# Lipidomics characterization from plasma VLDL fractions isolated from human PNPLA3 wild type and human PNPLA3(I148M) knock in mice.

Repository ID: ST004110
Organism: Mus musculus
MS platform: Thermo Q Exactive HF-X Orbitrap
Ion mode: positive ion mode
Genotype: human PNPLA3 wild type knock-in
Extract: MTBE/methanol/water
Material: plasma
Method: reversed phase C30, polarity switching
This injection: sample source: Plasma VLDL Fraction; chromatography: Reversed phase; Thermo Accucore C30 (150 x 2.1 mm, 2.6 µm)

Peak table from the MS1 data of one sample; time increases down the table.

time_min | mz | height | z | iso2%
11.08 | 727.5755 | 1.4e5 | - | -
11.09 | 213.1095 | 2.3e5 | - | -
11.09 | 929.2253 | 2.3e5 | - | -
11.09 | 931.2246 | 2.2e5 | 1 | -
11.09 | 930.2254 | 2.1e5 | - | -
11.09 | 946.2006 | 1.4e5 | 1 | -
11.19 | 212.1587 | 1.9e5 | - | -
11.21 | 245.1720 | 1.7e5 | - | -
11.22 | 237.0961 | 1.8e5 | - | -
11.22 | 237.1342 | 1.6e5 | - | -
11.24 | 778.5371 | 2.5e5 | - | -
11.27 | 235.1300 | 1.9e5 | - | -
11.27 | 344.1760 | 1.9e5 | - | -
11.27 | 443.1830 | 1.5e5 | - | -
11.27 | 266.1475 | 1.4e5 | - | -
11.28 | 338.2174 | 1.4e5 | - | -
11.33 | 249.1708 | 1.4e5 | - | -
11.36 | 254.1246 | 1.7e5 | - | -
11.36 | 856.5855 | 1.5e5 | - | -
11.37 | 227.1502 | 4.0e5 | - | -
11.37 | 828.5522 | 2.4e5 | 1 | -
11.37 | 339.1391 | 1.6e5 | - | -
11.39 | 329.1933 | 1.6e5 | - | -
11.39 | 269.1607 | 1.5e5 | - | -
11.40 | 240.1148 | 2.5e5 | - | -
11.41 | 734.5781 | 1.6e5 | - | -
11.43 | 355.2816 | 4.4e5 | - | -
11.44 | 331.1124 | 2.4e5 | - | -
11.44 | 272.1550 | 1.7e5 | - | -
11.46 | 818.5701 | 2.7e5 | 1 | -
11.52 | 599.5039 | 4.6e5 | 1 | -
11.52 | 859.5343 | 2.7e5 | 1 | -
11.52 | 881.5161 | 1.6e5 | - | -
11.53 | 719.5710 | 4.1e5 | 1 | -
11.53 | 205.1449 | 2.4e5 | - | -
11.53 | 230.1239 | 2.2e5 | - | -
11.53 | 254.0941 | 2.1e5 | - | -
11.53 | 240.1452 | 1.5e5 | - | -
11.53 | 241.1294 | 1.5e5 | - | -
11.55 | 217.1047 | 8.0e5 | - | -
11.55 | 760.6657 | 2.2e5 | - | -
11.55 | 477.4782 | 2.0e5 | - | -
11.55 | 540.5357 | 2.0e5 | - | -
11.55 | 310.2351 | 1.5e5 | - | -
11.56 | 283.2243 | 1.9e5 | - | -
11.56 | 231.1202 | 1.4e5 | - | -
11.58 | 226.1743 | 4.5e5 | - | -
11.58 | 275.1236 | 2.6e5 | - | -
11.58 | 341.2661 | 2.5e5 | - | -
11.58 | 261.1309 | 1.9e5 | - | -
11.59 | 371.2768 | 4.3e5 | - | -
11.59 | 251.1866 | 2.7e5 | - | -
11.59 | 309.2278 | 1.4e5 | - | -
11.62 | 902.5762 | 7.3e5 | 1 | 16
11.62 | 625.5193 | 2.1e5 | - | -
11.62 | 315.1774 | 2.1e5 | - | -
11.62 | 885.5497 | 1.7e5 | - | -
11.62 | 415.2114 | 1.4e5 | - | -
11.64 | 626.5228 | 1.5e5 | - | -
11.66 | 257.1607 | 1.8e5 | - | -
11.66 | 575.5036 | 1.8e5 | 1 | -
11.66 | 392.3134 | 1.7e5 | - | -
11.68 | 852.5604 | 3.7e5 | 1 | -
11.68 | 235.1551 | 1.6e5 | - | -
11.69 | 253.1658 | 7.2e5 | - | -
11.69 | 269.1720 | 2.2e5 | - | -
11.69 | 505.5095 | 1.7e5 | - | -
11.71 | 252.1448 | 1.5e5 | - | -
11.72 | 226.1912 | 1.8e5 | - | -
11.75 | 362.1508 | 3.4e5 | - | -
11.75 | 328.2540 | 2.7e5 | - | -
11.77 | 833.5892 | 2.8e5 | - | -
11.81 | 878.5758 | 1.8e5 | 1 | -
11.83 | 243.1563 | 2.1e5 | - | -
11.83 | 243.1088 | 1.8e5 | - | -
11.83 | 265.2386 | 1.6e5 | - | -
11.83 | 279.1814 | 1.4e5 | - | -
11.86 | 794.5701 | 5.0e5 | 1 | -
11.87 | 227.1870 | 2.1e5 | - | -
11.89 | 276.1067 | 1.8e5 | - | -
11.89 | 211.1805 | 1.6e5 | - | -
11.90 | 281.1971 | 2.7e5 | - | -
11.90 | 255.1815 | 2.2e5 | - | -
11.91 | 223.1185 | 1.9e5 | - | -
11.91 | 858.5878 | 1.8e5 | - | -
11.91 | 281.1721 | 1.4e5 | - | -
11.93 | 239.1866 | 7.4e5 | - | -
11.93 | 209.1007 | 6.5e5 | - | -
11.93 | 747.5657 | 1.6e5 | - | -
11.94 | 816.5908 | 1.6e5 | - | -
11.97 | 759.5638 | 1.6e5 | - | -
12.00 | 293.2334 | 2.8e5 | - | -
12.00 | 213.1597 | 2.7e5 | - | -
12.00 | 221.1398 | 2.7e5 | - | -
12.00 | 229.1659 | 1.7e5 | - | -
12.00 | 289.1620 | 1.7e5 | - | -
12.00 | 211.0926 | 1.4e5 | - | -
12.02 | 213.1961 | 2.4e5 | - | -
12.02 | 522.5078 | 2.4e5 | - | -
12.02 | 393.3207 | 2.1e5 | - | -
12.02 | 229.1547 | 1.9e5 | - | -
12.02 | 297.1219 | 1.7e5 | - | -
12.03 | 570.5471 | 4.1e5 | 1 | -
12.03 | 731.6882 | 2.5e5 | - | -
12.03 | 223.1918 | 2.1e5 | - | -
12.03 | 207.1604 | 2.1e5 | - | -
12.03 | 267.2179 | 1.7e5 | - | -
12.03 | 297.2033 | 1.5e5 | - | -
12.03 | 369.2977 | 1.5e5 | - | -
12.03 | 254.1610 | 1.5e5 | - | -
12.05 | 847.6040 | 5.9e5 | 1 | -
12.05 | 758.6774 | 2.7e5 | - | -
12.05 | 325.1981 | 1.7e5 | - | -
12.05 | 268.1397 | 1.5e5 | - | -
12.05 | 308.2432 | 1.4e5 | - | -
12.06 | 241.2022 | 3.0e5 | - | -
12.06 | 213.1710 | 1.5e5 | - | -
12.08 | 744.7008 | 4.4e5 | - | -
12.08 | 285.1308 | 4.3e5 | - | -
12.08 | 830.5754 | 2.5e5 | 1 | -
12.08 | 210.1795 | 1.6e5 | - | -
12.09 | 294.1548 | 1.9e5 | - | -
12.09 | 267.1930 | 1.5e5 | - | -
12.09 | 287.1466 | 1.4e5 | - | -
12.11 | 253.2022 | 2.0e5 | - | -
12.11 | 723.7077 | 1.7e5 | - | -
12.11 | 359.1674 | 1.7e5 | - | -
12.11 | 317.1568 | 1.6e5 | - | -
12.12 | 744.6742 | 8.0e5 | - | -
12.12 | 798.7207 | 4.9e5 | - | -
12.12 | 508.5817 | 3.4e5 | - | -
12.12 | 267.1814 | 2.9e5 | - | -
12.12 | 411.3510 | 2.7e5 | - | -
12.12 | 277.1284 | 2.4e5 | - | -
12.12 | 339.2139 | 1.5e5 | - | -
12.12 | 313.1619 | 1.4e5 | - | -
12.14 | 753.7200 | 7.7e5 | 1 | -
12.14 | 709.6917 | 5.9e5 | - | -
12.14 | 498.4002 | 3.0e5 | - | -
12.14 | 725.7257 | 2.8e5 | - | -
12.14 | 341.1932 | 1.8e5 | - | -
12.15 | 860.7640 | 7.1e5 | - | -
12.15 | 700.6366 | 3.7e5 | - | -
12.15 | 749.7240 | 3.5e5 | - | -
12.15 | 791.6907 | 2.4e5 | - | -
12.15 | 306.2718 | 2.1e5 | - | -
12.15 | 725.6887 | 2.0e5 | - | -
12.15 | 265.0907 | 1.9e5 | - | -
12.15 | 231.1349 | 1.5e5 | - | -
12.17 | 704.5414 | 2.8e5 | - | -
12.17 | 828.5052 | 2.6e5 | - | -
12.17 | 333.1879 | 2.5e5 | - | -
12.17 | 415.3025 | 2.2e5 | - | -
12.18 | 825.5426 | 3.5e5 | - | -
12.18 | 301.4900 | 3.0e5 | - | -
12.18 | 806.1539 | 2.8e5 | - | -
12.18 | 747.7017 | 2.1e5 | - | -
12.19 | 683.6094 | 7.5e5 | - | -
12.19 | 224.8312 | 5.2e5 | - | -
12.19 | 850.6066 | 4.1e5 | - | -
12.19 | 964.5270 | 3.9e5 | - | -
12.19 | 806.7598 | 3.6e5 | - | -
12.19 | 772.5764 | 2.1e5 | - | -
12.21 | 829.0540 | 7.2e5 | - | -
12.21 | 826.0457 | 5.9e5 | - | -
12.21 | 807.0020 | 3.3e5 | - | -
12.21 | 399.3083 | 2.7e5 | - | -
12.21 | 785.6876 | 2.7e5 | - | -
12.22 | 746.6976 | 7.1e5 | - | -
12.22 | 844.5268 | 5.2e5 | 1 | -
12.22 | 896.5405 | 4.3e5 | 1 | -
12.22 | 890.5240 | 3.8e5 | - | -
12.22 | 637.6249 | 2.7e5 | - | -
12.22 | 776.6979 | 2.2e5 | - | -
12.24 | 331.1720 | 3.3e5 | - | -
12.24 | 800.7258 | 2.7e5 | - | -
12.24 | 207.1336 | 1.8e5 | - | -
12.25 | 422.7617 | 7.5e5 | 2 | -
12.25 | 755.6787 | 6.1e5 | 1 | -
12.25 | 761.6893 | 5.3e5 | - | -
12.25 | 875.7562 | 3.2e5 | - | -
12.25 | 688.5204 | 2.7e5 | - | -
12.25 | 665.6038 | 2.4e5 | - | -
12.27 | 776.5793 | 5.0e5 | - | -
12.28 | 255.1814 | 2.6e5 | - | -
12.28 | 774.2539 | 2.5e5 | - | -
12.30 | 325.1605 | 4.6e5 | - | -
12.30 | 339.1770 | 3.0e5 | - | -
12.30 | 384.3470 | 2.8e5 | - | -
12.30 | 725.7250 | 2.5e5 | - | -
12.30 | 208.0392 | 2.5e5 | - | -
12.30 | 266.1473 | 2.1e5 | - | -
12.31 | 474.3904 | 4.0e5 | - | -
12.31 | 731.6678 | 3.9e5 | - | -
12.31 | 281.1970 | 3.7e5 | - | -
12.31 | 207.1238 | 3.5e5 | - | -
12.31 | 208.1474 | 3.1e5 | - | -
12.31 | 221.1395 | 3.1e5 | - | -
12.31 | 663.6403 | 3.1e5 | - | -
12.31 | 208.3979 | 2.8e5 | - | -
